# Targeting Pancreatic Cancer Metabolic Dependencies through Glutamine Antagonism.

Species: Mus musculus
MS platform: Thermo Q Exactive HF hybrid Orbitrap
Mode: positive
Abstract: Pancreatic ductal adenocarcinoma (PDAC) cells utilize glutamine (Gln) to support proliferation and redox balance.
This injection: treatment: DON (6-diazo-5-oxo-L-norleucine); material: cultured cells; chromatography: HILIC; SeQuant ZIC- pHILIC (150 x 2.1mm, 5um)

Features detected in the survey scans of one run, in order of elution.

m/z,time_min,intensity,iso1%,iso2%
212.1514,11.26,1.3e5,-,-
226.0791,11.26,6.0e4,-,-
137.0457,11.26,4.8e4,-,-
100.1124,11.28,2.9e4,-,-
317.0145,11.30,4.1e4,-,-
211.1539,11.30,3.4e4,-,-
133.0609,11.32,7.7e4,-,-
295.0327,11.32,7.4e4,-,-
122.0384,11.32,6.7e4,-,-
78.0788,11.32,6.4e4,-,-
304.1606,11.32,4.2e4,-,-
160.1807,11.32,3.9e4,-,-
263.0727,11.32,3.6e4,-,-
193.0948,11.32,3.5e4,-,-
76.0400,11.32,3.3e4,-,-
122.0271,11.35,1.3e5,-,-
72.0815,11.35,1.2e5,-,-
467.1352,11.35,1.1e5,21,-
122.0157,11.35,1.0e5,-,-
88.0762,11.35,1.0e5,-,-
406.1302,11.35,9.6e4,-,-
189.1233,11.35,7.5e4,-,-
121.9934,11.35,7.2e4,-,-
445.1634,11.35,6.9e4,-,-
133.0606,11.35,6.5e4,-,-
128.9535,11.35,5.7e4,-,-
484.1374,11.35,3.6e4,-,-
252.0483,11.35,3.0e4,-,-
154.1003,11.35,2.9e4,-,-
330.1382,11.37,7.1e4,-,-
462.1552,11.37,6.0e4,-,-
188.0375,11.37,4.6e4,-,-
289.0246,11.37,4.6e4,-,-
624.9842,11.37,3.6e4,-,-
546.1801,11.37,3.6e4,-,-
146.1651,11.37,3.5e4,-,-
462.1802,11.37,3.1e4,-,-
295.1016,11.37,3.1e4,-,-
274.0913,11.37,3.0e4,-,-
121.9964,11.39,6.9e4,-,-
163.1328,11.39,6.3e4,-,-
268.1031,11.39,3.0e4,-,-
194.1174,11.41,3.7e4,-,-
259.0919,11.41,3.3e4,-,-
639.0044,11.41,3.2e4,-,-
153.9906,11.41,2.9e4,-,-
92.0169,11.43,7.3e4,-,-
624.3162,11.43,5.0e4,100,-
768.5860,11.43,4.9e4,-,-
563.1408,11.43,3.4e4,-,-
220.0815,11.43,3.2e4,-,-
352.0536,11.46,1.8e5,-,-
541.1589,11.46,1.8e5,18,-
130.0773,11.46,9.6e4,-,-
229.1176,11.46,6.0e4,-,-
374.0351,11.46,5.7e4,-,-
122.0412,11.46,4.6e4,-,-
191.0400,11.46,3.9e4,-,-
211.3652,11.46,3.8e4,-,-
212.8286,11.46,3.7e4,-,-
225.0533,11.46,3.3e4,-,-
190.0500,11.46,3.2e4,-,-
193.1334,11.46,3.0e4,-,-
130.0228,11.48,1.3e5,-,-
78.1013,11.48,1.0e5,-,-
151.0477,11.48,6.9e4,-,-
76.0220,11.48,6.7e4,-,-
659.1357,11.48,5.9e4,-,-
810.5952,11.48,4.4e4,-,-
211.9842,11.48,3.6e4,-,-
408.0489,11.48,3.0e4,-,-
129.6995,11.48,2.9e4,-,-
233.0587,11.50,1.9e5,-,-
122.0165,11.50,1.5e5,-,-
212.1500,11.50,1.2e5,-,-
637.1543,11.50,1.1e5,26,-
122.0379,11.50,9.2e4,-,-
172.1159,11.50,8.3e4,-,-
88.0762,11.50,8.2e4,-,-
131.0469,11.50,6.4e4,-,-
308.1876,11.50,6.3e4,-,-
88.1126,11.50,3.5e4,-,-
146.6891,11.50,2.9e4,-,-
148.0734,11.52,1.8e5,-,-
309.0892,11.52,1.7e5,-,-
615.1722,11.52,1.2e5,27,-
78.0793,11.52,9.2e4,-,-
386.0666,11.52,6.4e4,-,-
122.0273,11.52,5.6e4,-,-
213.1230,11.52,4.4e4,-,-
124.0394,11.52,3.2e4,-,-
296.1154,11.52,3.1e4,-,-
147.0436,11.55,1.3e5,-,-
358.1628,11.55,1.0e5,-,-
162.0218,11.55,9.9e4,-,-
76.0222,11.55,9.2e4,-,-
477.0682,11.55,8.4e4,-,-
100.0218,11.55,6.9e4,-,-
219.0971,11.55,6.8e4,-,-
142.0320,11.55,6.4e4,-,-
